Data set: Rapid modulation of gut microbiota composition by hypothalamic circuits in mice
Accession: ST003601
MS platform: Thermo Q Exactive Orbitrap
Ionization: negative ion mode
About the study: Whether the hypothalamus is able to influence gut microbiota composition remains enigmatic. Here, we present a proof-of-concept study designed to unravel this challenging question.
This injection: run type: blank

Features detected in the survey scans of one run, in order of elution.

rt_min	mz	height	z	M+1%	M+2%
25.98	145.943	6.3e4	-	-	-
26.03	257.919	6.0e4	-	-	-
26.03	115.005	3.1e4	-	-	-
26.09	112.991	8.9e4	-	-	-
26.09	225.927	4.8e4	-	-	-
26.09	176.844	4.4e4	-	-	-
26.09	299.931	4.1e4	-	-	-
26.09	162.961	1.9e4	-	-	-
26.14	182.998	1.4e5	-	-	-
26.14	172.831	5.5e4	-	-	-
26.14	138.982	3.6e4	-	-	-
26.14	101.982	3.5e4	-	-	-
26.19	146.961	7.3e4	-	-	-
26.19	142.997	7.2e4	-	-	-
26.19	168.837	6.4e4	-	-	-
26.19	199.850	5.6e4	-	-	-
26.19	241.911	4.8e4	-	-	-
26.19	308.845	2.9e4	-	-	-
26.19	154.948	2.4e4	-	-	-
26.25	195.856	1.3e5	-	-	-
26.25	112.983	7.3e4	-	-	-
26.25	164.958	4.4e4	-	-	-
26.25	297.985	3.4e4	-	-	-
26.25	118.928	3.0e4	-	-	-
26.30	189.932	1.8e5	-	-	-
26.30	144.969	2.7e4	-	-	-
26.30	158.980	2.6e4	-	-	-
26.35	182.997	1.6e5	-	-	-
26.35	61.990	6.4e4	-	-	-
26.35	182.924	3.6e4	-	-	-
26.35	191.862	3.5e4	-	-	-
26.35	245.904	3.2e4	-	-	-
26.41	91.014	1.3e5	-	-	-
26.41	90.028	5.4e4	-	-	-
26.41	82.041	2.7e4	-	-	-
26.46	91.021	5.7e4	-	-	-
26.46	127.053	5.2e4	-	-	-
26.46	205.924	4.3e4	-	-	-
26.46	118.017	3.7e4	-	-	-
26.46	147.971	3.5e4	-	-	-
26.46	340.871	3.4e4	-	-	-
26.46	250.884	2.7e4	-	-	-
26.51	90.980	2.1e5	-	-	-
26.51	170.834	9.0e4	-	-	-
26.51	188.950	7.3e4	-	-	-
26.51	214.894	3.5e4	-	-	-
26.51	242.906	2.6e4	-	-	-
26.57	149.999	4.3e4	-	-	-
26.57	114.021	4.0e4	-	-	-
26.57	180.920	3.9e4	-	-	-
26.57	311.168	3.6e4	-	-	-
26.57	124.016	3.6e4	-	-	-
26.57	121.042	3.3e4	-	-	-
26.62	136.016	3.5e4	-	-	-
26.62	333.865	3.1e4	-	-	-
26.62	164.048	3.1e4	-	-	-
26.62	367.918	3.0e4	-	-	-
26.67	313.931	1.6e5	-	-	-
26.67	197.853	1.2e5	-	-	-
26.67	177.953	4.6e4	-	-	-
26.67	317.922	2.5e4	-	-	-
26.73	146.973	7.5e4	-	-	-
26.73	187.872	4.9e4	-	-	-
26.73	209.949	4.7e4	-	-	-
26.73	243.009	3.7e4	-	-	-
26.78	183.005	6.4e4	-	-	-
26.78	125.930	4.7e4	-	-	-
26.78	110.026	3.4e4	-	-	-
26.78	129.938	3.2e4	-	-	-
26.78	173.958	2.7e4	-	-	-
26.83	90.982	1.7e5	-	-	-
26.89	212.965	5.2e4	-	-	-
26.89	264.850	3.1e4	-	-	-
26.94	120.900	3.7e4	-	-	-
26.94	241.910	3.5e4	-	-	-
27.00	143.866	1.7e5	-	-	-
27.00	265.877	1.4e5	-	-	-
27.00	241.910	5.1e4	-	-	-
27.00	123.948	3.4e4	-	-	-
27.00	160.898	2.9e4	-	-	-
27.05	187.853	5.6e4	-	-	-
27.05	177.906	5.3e4	-	-	-
27.05	316.875	4.0e4	-	-	-
27.05	213.938	3.5e4	-	-	-
27.10	82.972	9.9e4	-	-	-
27.10	187.872	5.5e4	-	-	-
27.10	128.037	3.8e4	-	-	-
27.10	124.911	3.4e4	-	-	-
27.10	249.892	3.1e4	-	-	-
27.21	146.961	7.6e4	-	-	-
27.21	91.991	6.1e4	-	-	-
27.21	238.859	5.1e4	-	-	-
27.21	192.856	3.5e4	-	-	-
27.21	312.929	3.2e4	-	-	-
27.27	210.932	1.6e5	-	-	-
27.27	157.884	6.5e4	-	-	-
27.27	310.902	2.6e4	-	-	-
27.27	135.032	2.0e4	-	-	-
27.32	140.011	3.9e4	-	-	-
27.32	288.947	3.7e4	-	-	-
27.37	146.973	7.7e4	-	-	-
27.37	61.990	7.4e4	-	-	-
27.37	278.930	3.2e4	-	-	-
27.37	119.026	2.8e4	-	-	-
27.43	144.979	2.0e5	-	-	-
27.43	142.983	1.9e5	-	-	-
27.43	125.930	1.1e5	-	-	-
27.43	166.834	6.9e4	-	-	-
27.43	91.022	6.8e4	-	-	-
27.43	157.972	5.5e4	-	-	-
27.43	220.961	5.0e4	-	-	-
27.43	263.955	4.0e4	-	-	-
27.43	390.854	3.8e4	-	-	-
27.43	164.948	3.7e4	-	-	-
27.43	354.938	3.4e4	-	-	-
27.43	178.921	2.9e4	-	-	-
27.43	179.982	2.6e4	-	-	-
27.48	236.954	1.7e5	-	-	-
27.48	286.951	1.7e5	-	-	-
27.48	135.922	9.7e4	-	-	-
27.48	244.897	6.9e4	-	-	-
27.48	181.948	5.9e4	-	-	-
27.48	182.922	5.7e4	-	-	-
27.48	267.874	5.1e4	-	-	-
27.48	173.958	4.5e4	-	-	-
27.48	85.005	4.4e4	-	-	-
27.48	255.922	4.1e4	-	-	-
27.48	157.052	3.3e4	-	-	-
27.48	138.972	2.4e4	-	-	-
27.54	188.896	1.8e5	-	-	-
27.54	214.892	9.8e4	-	-	-
27.54	219.964	4.7e4	-	-	-
27.54	229.970	4.3e4	-	-	-
27.54	276.970	3.5e4	-	-	-
27.54	132.954	3.2e4	-	-	-
27.59	183.005	8.6e4	-	-	-
27.59	61.986	8.6e4	-	-	-
27.59	161.886	7.2e4	-	-	-
27.59	129.938	4.2e4	-	-	-
27.59	189.871	3.9e4	-	-	-
27.59	191.863	3.8e4	-	-	-
27.59	146.984	3.4e4	-	-	-
27.59	233.930	3.2e4	-	-	-
27.59	145.863	2.4e4	-	-	-
27.64	374.880	6.5e4	-	-	-
27.64	139.016	4.6e4	-	-	-
27.64	123.021	3.7e4	-	-	-
27.70	63.993	1.5e5	-	-	-
27.70	91.018	7.2e4	-	-	-
27.70	90.986	5.5e4	-	-	-
27.70	245.903	3.6e4	-	-	-
27.75	213.917	2.0e5	-	-	-
27.75	92.011	6.9e4	-	-	-
27.75	138.032	6.5e4	-	-	-
27.75	187.935	4.8e4	-	-	-
27.75	246.895	4.7e4	-	-	-
27.75	193.855	3.4e4	-	-	-
27.75	272.912	2.5e4	-	-	-
27.75	221.875	2.3e4	-	-	-
27.80	159.888	1.0e5	-	-	-
27.80	112.991	9.7e4	-	-	-
27.80	262.854	8.7e4	-	-	-
27.80	127.053	3.5e4	-	-	-
27.80	264.850	3.5e4	-	-	-
27.80	300.911	2.5e4	-	-	-
27.86	146.975	6.0e4	-	-	-
27.86	126.032	3.8e4	-	-	-
27.86	186.907	3.6e4	-	-	-
27.86	314.930	3.2e4	-	-	-
27.91	124.892	1.5e5	-	-	-
27.91	90.994	1.2e5	-	-	-
27.91	91.016	8.8e4	-	-	-
27.91	214.954	6.9e4	-	-	-
27.91	232.925	5.5e4	-	-	-
27.91	237.958	3.9e4	-	-	-
27.91	149.913	3.3e4	-	-	-
27.91	218.882	2.9e4	-	-	-
27.96	145.951	1.0e5	-	-	-
27.96	215.877	9.3e4	-	-	-
27.96	153.901	6.5e4	-	-	-
27.96	124.911	4.1e4	-	-	-
27.96	343.894	3.8e4	-	-	-
28.02	140.987	2.0e5	-	-	-
28.02	98.973	8.8e4	-	-	-
28.02	248.887	7.1e4	-	-	-
28.02	241.912	5.8e4	-	-	-
28.02	209.935	5.6e4	-	-	-
28.02	240.945	4.5e4	-	-	-
28.02	340.871	4.4e4	-	-	-
28.02	179.982	3.1e4	-	-	-
28.02	367.919	2.7e4	-	-	-
28.07	170.885	1.4e5	-	-	-
28.07	214.892	1.1e5	-	-	-
28.07	112.991	1.0e5	-	-	-
28.07	291.899	8.7e4	-	-	-
28.07	256.920	4.4e4	-	-	-
28.07	145.996	3.5e4	-	-	-
28.07	270.915	3.4e4	-	-	-
28.07	162.895	3.3e4	-	-	-
28.13	182.922	7.3e4	-	-	-
28.13	94.012	3.9e4	-	-	-
28.13	278.930	3.7e4	-	-	-
28.13	174.934	3.6e4	-	-	-
28.13	196.894	2.6e4	-	-	-
28.18	242.900	1.1e5	-	-	-
28.18	161.969	8.9e4	-	-	-
28.18	146.961	7.0e4	-	-	-
28.18	245.903	5.1e4	-	-	-
28.18	274.890	4.7e4	-	-	-
28.18	184.916	3.1e4	-	-	-
28.18	302.898	2.2e4	-	-	-
28.23	275.906	1.2e5	-	-	-
28.23	335.891	8.5e4	-	-	-
28.23	286.912	7.0e4	-	-	-
28.29	249.892	4.6e4	-	-	-
28.29	296.940	3.5e4	-	-	-
28.29	148.920	3.3e4	-	-	-
28.34	401.899	9.2e4	-	-	-
28.34	214.891	8.7e4	-	-	-
28.34	317.922	5.9e4	-	-	-
28.34	289.873	5.6e4	-	-	-
28.34	386.841	5.4e4	-	-	-
28.34	91.991	5.2e4	-	-	-
28.34	108.937	4.5e4	-	-	-
28.34	154.948	4.4e4	-	-	-
28.34	306.846	3.9e4	-	-	-
28.34	178.921	3.5e4	-	-	-
28.39	125.930	1.6e5	-	-	-
28.39	135.922	1.4e5	-	-	-
28.39	292.896	1.4e5	-	-	-
28.39	112.983	9.2e4	-	-	-
28.39	112.991	8.4e4	-	-	-
28.39	183.057	5.6e4	-	-	-
28.39	125.001	5.0e4	-	-	-
28.39	239.945	4.7e4	-	-	-
28.39	180.920	3.2e4	-	-	-
28.45	272.882	1.1e5	-	-	-
28.45	186.907	4.4e4	-	-	-
28.45	221.875	3.4e4	-	-	-
28.45	120.900	3.1e4	-	-	-
28.45	205.924	3.0e4	-	-	-
28.45	144.969	2.9e4	-	-	-
28.45	173.047	2.3e4	-	-	-
28.50	217.878	7.6e4	-	-	-
28.61	184.903	4.5e4	-	-	-
28.61	123.903	4.4e4	-	-	-
28.61	106.042	3.3e4	-	-	-
28.61	129.032	3.1e4	-	-	-
28.61	241.941	3.0e4	-	-	-
28.61	132.955	2.7e4	-	-	-
28.66	125.930	1.8e5	-	-	-
28.66	163.874	7.2e4	-	-	-
28.66	91.023	4.5e4	-	-	-
28.66	134.977	3.7e4	-	-	-
28.66	306.846	3.5e4	-	-	-
28.66	258.943	3.4e4	-	-	-
28.66	161.047	3.2e4	-	-	-
28.66	139.874	3.1e4	-	-	-
28.66	71.014	1.9e4	-	-	-
28.72	61.986	9.5e4	-	-	-
28.72	347.861	3.5e4	-	-	-
28.72	247.989	2.5e4	-	-	-
28.77	91.011	9.6e4	-	-	-
28.77	163.930	8.9e4	-	-	-
28.77	305.876	6.2e4	-	-	-
28.77	112.017	4.8e4	-	-	-
28.77	183.010	3.4e4	-	-	-
28.77	192.856	3.1e4	-	-	-
28.82	289.902	1.4e5	-	-	-
28.82	112.991	1.1e5	-	-	-
28.82	160.898	4.9e4	-	-	-
28.82	325.862	4.7e4	-	-	-
28.82	255.922	4.2e4	-	-	-
28.82	410.162	3.3e4	-	-	-
28.82	112.954	2.4e4	-	-	-
28.88	232.932	7.4e4	-	-	-
28.88	187.872	5.7e4	-	-	-
28.88	92.011	5.2e4	-	-	-
28.88	136.896	4.4e4	-	-	-
28.88	233.930	3.4e4	-	-	-
28.88	176.844	2.9e4	-	-	-
28.93	199.887	1.0e5	-	-	-
28.93	238.859	5.2e4	-	-	-
28.93	132.955	4.6e4	-	-	-
28.93	121.042	4.0e4	-	-	-
28.93	233.936	2.9e4	-	-	-
28.93	120.902	2.8e4	-	-	-
28.93	273.883	2.6e4	-	-	-
28.93	154.016	2.5e4	-	-	-
28.98	112.983	9.1e4	-	-	-
28.98	239.945	3.4e4	-	-	-
29.04	90.982	2.0e5	-	-	-
29.04	147.971	3.0e4	-	-	-
29.04	189.871	2.7e4	-	-	-
29.09	221.875	3.4e4	-	-	-
29.15	297.823	6.4e4	-	-	-
29.15	178.905	3.5e4	-	-	-
29.15	145.943	3.1e4	-	-	-
29.15	293.178	2.4e4	-	-	-
29.20	182.898	1.2e5	-	-	-
29.20	112.983	9.9e4	-	-	-
29.20	182.975	7.0e4	-	-	-
29.20	229.970	3.8e4	-	-	-
29.20	223.873	2.9e4	-	-	-
29.20	211.886	2.3e4	-	-	-
29.25	137.000	5.5e4	-	-	-
29.25	326.188	4.1e4	-	-	-
29.25	110.977	3.3e4	-	-	-
29.25	249.892	3.1e4	-	-	-
29.25	118.934	3.1e4	-	-	-
29.25	186.934	2.5e4	-	-	-
29.31	214.892	6.1e4	-	-	-
29.31	171.067	4.0e4	-	-	-
29.31	196.894	3.4e4	-	-	-
29.31	313.838	3.0e4	-	-	-
29.36	130.959	1.7e5	-	-	-
29.36	161.843	1.1e5	-	-	-
29.36	182.924	6.0e4	-	-	-
29.36	245.903	4.2e4	-	-	-
29.36	127.053	3.7e4	-	-	-
29.36	120.022	3.5e4	-	-	-
29.36	273.076	3.5e4	-	-	-
29.36	145.863	3.3e4	-	-	-
29.36	134.977	3.2e4	-	-	-
29.36	146.984	3.1e4	-	-	-
29.36	143.869	3.0e4	-	-	-
29.41	142.983	1.9e5	-	-	-
29.41	183.005	1.2e5	-	-	-
29.41	273.891	7.4e4	-	-	-
29.41	91.991	5.1e4	-	-	-
29.41	279.960	4.5e4	-	-	-
29.41	187.873	4.5e4	-	-	-
29.41	245.947	3.8e4	-	-	-
29.41	241.941	3.3e4	-	-	-
29.41	269.845	3.1e4	-	-	-
29.47	158.992	1.6e5	-	-	-
29.47	106.042	6.6e4	-	-	-
29.47	319.827	6.5e4	-	-	-
29.47	262.883	6.0e4	-	-	-
29.47	264.880	4.8e4	-	-	-
29.47	204.915	4.4e4	-	-	-
29.47	299.820	3.8e4	-	-	-
29.47	241.974	3.6e4	-	-	-
29.47	108.937	3.2e4	-	-	-
29.47	135.033	3.1e4	-	-	-
29.52	91.028	1.7e5	-	-	-
29.52	71.014	3.2e4	-	-	-
29.52	62.001	2.7e4	-	-	-
29.58	113.019	3.0e4	-	-	-
29.63	335.796	4.2e4	-	-	-
29.68	165.838	3.6e4	-	-	-
29.68	228.900	2.9e4	-	-	-
29.68	181.901	2.2e4	-	-	-
29.74	127.941	3.5e4	-	-	-
29.74	140.000	2.9e4	-	-	-
29.79	191.930	4.5e4	-	-	-
29.79	229.916	4.4e4	-	-	-
29.79	138.908	4.3e4	-	-	-
29.79	202.946	4.3e4	-	-	-
29.79	258.943	3.8e4	-	-	-
29.79	183.010	3.2e4	-	-	-
29.79	278.857	2.6e4	-	-	-
29.85	132.956	5.2e4	-	-	-
29.85	356.172	3.9e4	-	-	-
29.90	183.058	5.6e4	-	-	-
29.90	112.994	3.8e4	-	-	-
29.90	247.989	3.6e4	-	-	-
29.95	140.987	1.8e5	-	-	-
29.95	182.976	8.0e4	-	-	-
29.95	200.951	4.6e4	-	-	-
29.95	202.907	3.9e4	-	-	-
29.95	119.026	3.9e4	-	-	-
29.95	188.011	2.9e4	-	-	-
29.95	211.036	2.8e4	-	-	-
29.95	112.980	2.5e4	-	-	-
30.01	113.026	3.1e4	-	-	-
30.01	204.915	2.7e4	-	-	-
30.01	146.948	2.6e4	-	-	-
30.01	120.903	2.1e4	-	-	-
30.06	162.915	3.3e4	-	-	-
30.06	350.126	2.7e4	-	-	-
30.06	181.948	2.2e4	-	-	-
30.12	332.916	4.1e4	-	-	-
30.12	178.844	2.8e4	-	-	-
30.17	175.062	3.6e4	-	-	-
30.17	90.988	3.4e4	-	-	-
30.17	147.006	3.1e4	-	-	-
30.17	178.905	3.0e4	-	-	-
30.17	344.979	2.8e4	-	-	-
30.17	146.022	2.6e4	-	-	-
30.17	91.022	2.6e4	-	-	-
30.17	102.950	2.5e4	-	-	-
30.22	92.035	3.4e4	-	-	-
30.22	179.982	2.9e4	-	-	-
30.22	147.021	2.2e4	-	-	-
30.28	123.021	4.1e4	-	-	-
30.28	276.971	4.1e4	-	-	-
30.28	92.011	3.6e4	-	-	-
30.28	166.027	3.3e4	-	-	-
30.28	237.861	3.2e4	-	-	-
